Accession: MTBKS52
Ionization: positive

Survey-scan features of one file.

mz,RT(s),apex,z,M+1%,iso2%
662.606,957,5.4e1,-,-,-
678.626,957,4.6e1,-,-,-
631.553,957,2.8e1,-,-,-
103.960,957,1.9e1,-,-,-
559.450,957,1.4e1,-,-,-
284.901,957,1.3e1,-,-,-
715.632,957,1.2e1,-,-,-
102.096,957,1.1e1,-,-,-
884.385,957,9.1e0,-,-,-
616.531,958,5.1e1,1,56,-
595.557,958,3.7e1,-,-,-
565.515,958,3.2e1,-,-,-
523.472,958,2.7e1,-,-,-
611.576,958,2.7e1,-,-,-
716.623,958,2.7e1,-,-,-
698.599,958,2.3e1,-,-,-
558.444,958,2.1e1,-,-,-
499.467,958,1.1e1,-,-,-
554.513,958,5.0e1,1,59,-
577.507,958,3.7e1,-,-,-
637.581,958,3.5e1,-,-,-
146.981,958,3.2e1,-,-,-
527.500,958,1.7e1,-,-,-
676.610,959,4.2e1,-,-,-
579.516,959,4.1e1,-,-,-
644.559,959,3.8e1,-,-,-
614.520,959,3.5e1,-,-,-
619.536,959,3.4e1,-,-,-
663.600,959,2.7e1,-,-,-
933.556,959,2.3e1,-,-,-
630.533,959,5.6e1,-,-,-
638.604,959,4.2e1,-,-,-
539.499,959,2.8e1,-,-,-
589.509,959,2.7e1,-,-,-
813.439,959,2.4e1,-,-,-
484.453,959,1.7e1,-,-,-
453.754,959,1.3e1,-,-,-
397.272,960,5.3e1,-,-,-
609.567,960,4.1e1,-,-,-
496.452,960,3.2e1,-,-,-
528.507,960,3.1e1,-,-,-
525.487,960,3.0e1,-,-,-
704.647,960,2.6e1,-,-,-
145.965,960,2.5e1,-,-,-
530.439,960,1.9e1,-,-,-
245.879,960,1.4e1,-,-,-
770.664,960,1.3e1,-,-,-
602.517,960,5.6e1,-,-,-
652.611,960,4.4e1,-,-,-
932.544,960,3.3e1,-,-,-
645.547,960,3.0e1,-,-,-
182.186,960,2.0e1,-,-,-
635.573,961,3.9e1,-,-,-
700.620,961,2.6e1,-,-,-
586.471,961,2.5e1,-,-,-
558.463,961,1.7e1,-,-,-
142.993,961,1.6e1,-,-,-
588.506,961,4.5e1,-,-,-
520.446,961,2.4e1,-,-,-
229.138,961,1.9e1,-,-,-
542.537,961,1.9e1,-,-,-
657.563,961,1.7e1,-,-,-
468.427,961,1.4e1,-,-,-
940.563,961,1.3e1,-,-,-
301.135,961,1.3e1,-,-,-
565.498,962,3.6e1,-,-,-
186.976,962,2.1e1,-,-,-
601.484,962,2.1e1,-,-,-
540.510,962,5.0e1,-,-,-
413.247,962,4.2e1,-,-,-
637.600,962,4.1e1,-,-,-
600.366,962,2.7e1,-,-,-
562.497,963,5.5e1,-,-,-
644.564,963,4.6e1,-,-,-
607.546,963,4.5e1,-,-,-
599.364,963,3.6e1,-,-,-
631.542,963,3.6e1,-,-,-
612.591,963,3.1e1,-,-,-
718.635,963,2.6e1,-,-,-
182.192,963,1.4e1,-,-,-
624.595,964,5.6e1,-,-,-
609.550,964,3.3e1,-,-,-
367.269,964,3.1e1,-,-,-
226.942,964,3.1e1,-,-,-
129.992,964,2.2e1,-,-,-
756.675,964,1.3e1,-,-,-
821.468,964,1.2e1,-,-,-
548.479,964,4.3e1,-,-,-
702.634,964,3.4e1,-,-,-
716.649,964,3.1e1,-,-,-
691.624,964,2.4e1,-,-,-
575.492,964,2.0e1,-,-,-
142.989,964,1.9e1,-,-,-
506.436,964,1.9e1,-,-,-
531.392,964,1.8e1,-,-,-
640.514,964,1.8e1,-,-,-
630.540,965,5.3e1,-,-,-
639.593,965,3.1e1,-,-,-
675.597,965,3.0e1,-,-,-
600.500,965,2.9e1,-,-,-
534.451,965,2.9e1,-,-,-
480.391,965,2.4e1,-,-,-
701.605,965,1.7e1,-,-,-
293.273,965,1.1e1,-,-,-
540.503,965,5.6e1,-,-,-
397.266,965,5.0e1,-,-,-
700.610,965,3.7e1,-,-,-
265.954,965,3.5e1,-,-,-
583.554,965,3.1e1,-,-,-
679.642,965,2.6e1,-,-,-
692.534,965,1.1e1,-,-,-
591.515,966,4.2e1,-,-,-
658.563,966,4.2e1,-,-,-
621.567,966,4.1e1,-,-,-
113.020,966,2.4e1,-,-,-
533.451,966,1.9e1,-,-,-
111.526,966,2.8e1,-,-,-
338.325,966,2.4e1,-,-,-
103.961,966,2.4e1,-,-,-
430.880,966,2.0e1,-,-,-
525.474,966,1.7e1,-,-,-
762.720,966,1.5e1,-,-,-
136.021,966,1.4e1,-,-,-
567.521,967,4.3e1,-,-,-
614.519,967,3.9e1,-,-,-
706.641,967,3.9e1,-,-,-
645.564,967,3.5e1,-,-,-
686.593,967,3.5e1,-,-,-
569.539,967,3.3e1,-,-,-
551.478,967,3.0e1,-,-,-
661.596,967,2.5e1,-,-,-
730.649,967,2.3e1,-,-,-
724.629,967,1.8e1,-,-,-
754.648,967,1.6e1,-,-,-
546.455,967,2.9e1,-,-,-
541.514,967,2.5e1,-,-,-
284.283,967,1.8e1,-,-,-
186.145,967,1.6e1,-,-,-
576.496,968,5.3e1,-,-,-
441.285,968,4.1e1,-,-,-
651.604,968,2.9e1,-,-,-
223.984,968,1.5e1,-,-,-
162.906,968,1.0e1,-,-,-
581.530,968,3.9e1,-,-,-
716.624,968,2.8e1,-,-,-
301.137,968,1.8e1,-,-,-
671.569,968,1.8e1,-,-,-
579.511,969,4.4e1,-,-,-
536.475,969,4.3e1,-,-,-
688.607,969,3.9e1,-,-,-
574.494,969,3.6e1,-,-,-
485.314,969,2.5e1,-,-,-
599.485,969,2.4e1,-,-,-
532.447,969,2.2e1,-,-,-
612.592,969,2.2e1,-,-,-
112.517,969,2.2e1,-,-,-
186.980,969,2.1e1,-,-,-
157.089,969,8.1e0,-,-,-
100.512,969,5.3e1,-,-,-
664.625,969,4.4e1,-,-,-
522.470,969,3.6e1,-,-,-
617.531,969,3.3e1,-,-,-
702.620,969,3.0e1,-,-,-
140.993,969,2.8e1,-,-,-
618.534,970,5.4e1,-,-,-
676.608,970,4.2e1,-,-,-
560.478,970,3.5e1,-,-,-
537.481,970,3.0e1,-,-,-
659.575,970,3.0e1,-,-,-
182.959,970,2.6e1,-,-,-
698.590,970,2.2e1,-,-,-
215.125,970,2.1e1,-,-,-
742.671,970,1.6e1,-,-,-
100.019,970,1.2e1,-,-,-
651.414,970,1.1e1,-,-,-
644.557,970,5.3e1,-,-,-
647.570,970,4.0e1,-,-,-
623.581,970,3.9e1,-,-,-
556.520,970,3.2e1,-,-,-
547.465,970,2.6e1,-,-,-
714.633,970,2.4e1,-,-,-
662.596,971,5.5e1,-,-,-
631.535,971,4.3e1,-,-,-
688.613,971,3.4e1,-,-,-
525.487,971,3.1e1,-,-,-
584.573,971,2.9e1,-,-,-
529.329,971,1.7e1,-,-,-
430.889,971,1.5e1,-,-,-
658.576,971,3.9e1,-,-,-
652.626,971,3.8e1,-,-,-
549.473,971,3.1e1,-,-,-
498.469,971,2.9e1,-,-,-
703.636,971,2.2e1,-,-,-
544.446,971,2.0e1,-,-,-
486.472,971,1.4e1,-,-,-
492.397,971,1.2e1,-,-,-
650.597,972,5.6e1,-,-,-
602.514,972,5.0e1,1,60,-
670.571,972,2.3e1,-,-,-
536.482,972,4.5e1,-,-,-
441.284,972,4.4e1,-,-,-
524.484,972,4.2e1,-,-,-
736.626,972,1.7e1,-,-,-
759.653,972,1.2e1,-,-,-
597.578,973,2.5e1,-,-,-
744.646,973,1.9e1,-,-,-
401.922,973,9.0e0,-,-,-
555.524,973,3.0e1,-,-,-
541.518,973,2.3e1,-,-,-
215.121,973,2.2e1,-,-,-
735.715,973,1.0e1,-,-,-
596.559,974,5.4e1,-,-,-
660.586,974,4.4e1,-,-,-
609.562,974,4.3e1,-,-,-
265.952,974,3.7e1,-,-,-
684.585,974,2.9e1,-,-,-
146.984,974,2.9e1,-,-,-
572.472,974,2.6e1,-,-,-
719.664,974,2.2e1,-,-,-
630.550,974,5.0e1,-,-,-
581.543,974,3.8e1,-,-,-
512.483,974,3.0e1,-,-,-
625.592,974,2.8e1,-,-,-
657.537,974,2.0e1,-,-,-
443.305,974,1.8e1,-,-,-
469.898,974,1.7e1,-,-,-
510.462,975,4.4e1,-,-,-
645.560,975,3.5e1,-,-,-
532.437,975,2.4e1,-,-,-
538.496,975,5.1e1,-,-,-
226.949,975,4.9e1,-,-,-
678.634,975,4.4e1,-,-,-
522.470,975,3.3e1,-,-,-
677.623,975,3.3e1,-,-,-
397.277,975,2.5e1,-,-,-
243.874,975,2.0e1,-,-,-
521.446,975,1.7e1,-,-,-
485.465,975,1.2e1,-,-,-
666.622,976,3.8e1,-,-,-
706.628,976,3.3e1,-,-,-
631.547,976,3.0e1,-,-,-
514.503,976,1.1e1,-,-,-
583.535,976,4.3e1,-,-,-
229.136,976,3.5e1,-,-,-
143.964,976,3.0e1,-,-,-
217.099,976,2.1e1,-,-,-
588.494,977,4.9e1,-,-,-
690.640,977,3.9e1,-,-,-
651.599,977,3.3e1,-,-,-
613.499,977,2.4e1,-,-,-
732.684,977,2.3e1,-,-,-
695.560,977,1.5e1,-,-,-
186.975,977,1.3e1,-,-,-
646.571,978,5.6e1,-,-,-
633.105,978,4.3e1,-,-,-
658.570,978,3.7e1,-,-,-
629.528,978,3.2e1,-,-,-
534.463,978,2.7e1,-,-,-
506.435,978,1.7e1,-,-,-
752.645,978,1.4e1,-,-,-
223.983,978,1.0e1,-,-,-
536.473,978,4.7e1,-,-,-
602.507,978,4.6e1,-,-,-
670.565,978,2.9e1,-,-,-
112.090,978,1.8e1,-,-,-
773.658,978,1.2e1,-,-,-
538.479,979,5.2e1,-,-,-
621.561,979,4.3e1,-,-,-
574.485,979,3.6e1,-,-,-
708.640,979,2.8e1,-,-,-
555.527,979,2.5e1,-,-,-
655.536,979,2.5e1,-,-,-
601.487,979,2.4e1,-,-,-
102.133,979,1.9e1,-,-,-
509.441,979,1.5e1,-,-,-
516.404,979,1.3e1,-,-,-
124.089,979,1.3e1,-,-,-
557.541,979,9.7e0,-,-,-
692.645,979,4.5e1,1,48,-
427.283,979,2.4e1,-,-,-
685.584,979,2.0e1,-,-,-
604.529,980,5.7e1,-,-,-
591.520,980,4.9e1,-,-,-
706.657,980,3.4e1,-,-,-
508.449,980,3.0e1,-,-,-
512.469,980,2.7e1,-,-,-
140.996,980,2.4e1,-,-,-
182.190,980,2.2e1,-,-,-
338.322,980,2.2e1,-,-,-
589.510,980,2.7e1,-,-,-
535.462,980,2.4e1,-,-,-
547.452,980,2.0e1,-,-,-
257.134,980,1.5e1,-,-,-
550.486,981,5.4e1,-,-,-
630.542,981,5.1e1,-,-,-
145.959,981,1.1e1,-,-,-
688.608,981,4.0e1,-,-,-
538.490,982,5.3e1,-,-,-
605.524,982,5.1e1,-,-,-
540.501,982,4.8e1,-,-,-
561.457,982,2.8e1,-,-,-
215.117,982,2.6e1,-,-,-
111.526,982,1.6e1,-,-,-
149.025,982,1.2e1,-,-,-
582.551,982,5.7e1,-,-,-
647.575,982,3.6e1,-,-,-
705.627,982,2.2e1,-,-,-
756.673,982,1.4e1,-,-,-
628.524,983,3.8e1,-,-,-
617.519,983,3.2e1,-,-,-
728.632,983,2.3e1,-,-,-
559.439,983,1.7e1,-,-,-
484.437,983,1.1e1,-,-,-
607.536,983,4.4e1,-,-,-
524.472,983,4.1e1,-,-,-
690.607,983,4.1e1,-,-,-
577.495,983,3.4e1,-,-,-
704.636,983,3.0e1,-,-,-
338.328,983,2.4e1,-,-,-
595.543,984,4.6e1,-,-,-
643.531,984,3.7e1,-,-,-
413.246,984,3.6e1,-,-,-
427.270,984,3.2e1,-,-,-
399.278,984,2.9e1,-,-,-
537.476,984,2.8e1,-,-,-
184.987,984,2.6e1,-,-,-
551.476,984,2.5e1,-,-,-
572.456,984,3.2e1,-,-,-
551.503,984,2.8e1,-,-,-
355.259,984,1.3e1,-,-,-
724.635,984,1.2e1,-,-,-
821.456,984,1.2e1,-,-,-
486.472,984,1.0e1,-,-,-
646.561,985,4.8e1,-,-,-
562.484,985,4.4e1,-,-,-
635.584,985,4.2e1,-,-,-
577.502,985,3.2e1,-,-,-
539.489,985,3.2e1,-,-,-
215.120,985,2.8e1,-,-,-
173.076,985,1.8e1,-,-,-
674.604,985,4.4e1,1,55,109
524.484,985,4.1e1,-,-,-
579.518,985,3.6e1,-,-,-
614.511,985,3.5e1,-,-,-
600.484,985,2.8e1,-,-,-
682.554,985,2.4e1,-,-,-
506.430,985,1.6e1,-,-,-
414.261,985,9.1e0,-,-,-
664.610,986,4.9e1,-,-,-
554.514,986,4.9e1,-,-,-
540.513,986,4.4e1,-,-,-
656.552,986,3.3e1,-,-,-
661.591,986,2.9e1,-,-,-
182.186,986,2.7e1,-,-,-
102.131,986,2.2e1,-,-,-
484.446,986,1.7e1,-,-,-
450.356,986,1.1e1,-,-,-
610.576,986,5.0e1,-,-,-
639.609,986,2.6e1,-,-,-
586.470,986,2.3e1,-,-,-
554.523,987,5.5e1,-,-,-
630.536,987,5.4e1,-,-,-
616.531,987,5.1e1,-,-,-
229.132,987,3.0e1,-,-,-
688.612,987,2.9e1,-,-,-
547.459,987,2.3e1,-,-,-
197.968,987,1.1e1,-,-,-
550.493,987,5.1e1,-,-,-
589.498,987,3.9e1,-,-,-
510.461,987,3.5e1,-,-,-
657.549,987,2.2e1,-,-,-
171.150,987,1.3e1,-,-,-
672.574,988,4.2e1,-,-,-
658.566,988,4.0e1,1,68,-
603.509,988,3.9e1,-,-,-
536.475,988,3.8e1,-,-,-
577.493,988,3.5e1,-,-,-
427.264,988,2.6e1,-,-,-
124.097,988,1.1e1,-,-,-
553.509,988,3.1e1,-,-,-
563.484,988,2.7e1,-,-,-
671.563,988,2.4e1,-,-,-
515.324,988,2.4e1,-,-,-
466.385,988,1.0e1,-,-,-
365.869,988,8.0e0,-,-,-
112.018,989,3.8e1,-,-,-
605.531,989,3.4e1,-,-,-
570.532,989,3.1e1,-,-,-
569.539,989,2.6e1,-,-,-
139.991,989,2.5e1,-,-,-
143.961,989,2.1e1,-,-,-
658.579,989,4.2e1,-,-,-
673.581,989,2.8e1,-,-,-
102.090,989,2.3e1,-,-,-
124.094,989,9.1e0,-,-,-
552.504,990,4.8e1,-,-,-
146.982,990,3.8e1,-,-,-
619.410,990,1.2e1,-,-,-
633.564,990,3.3e1,-,-,-
508.436,990,3.0e1,-,-,-
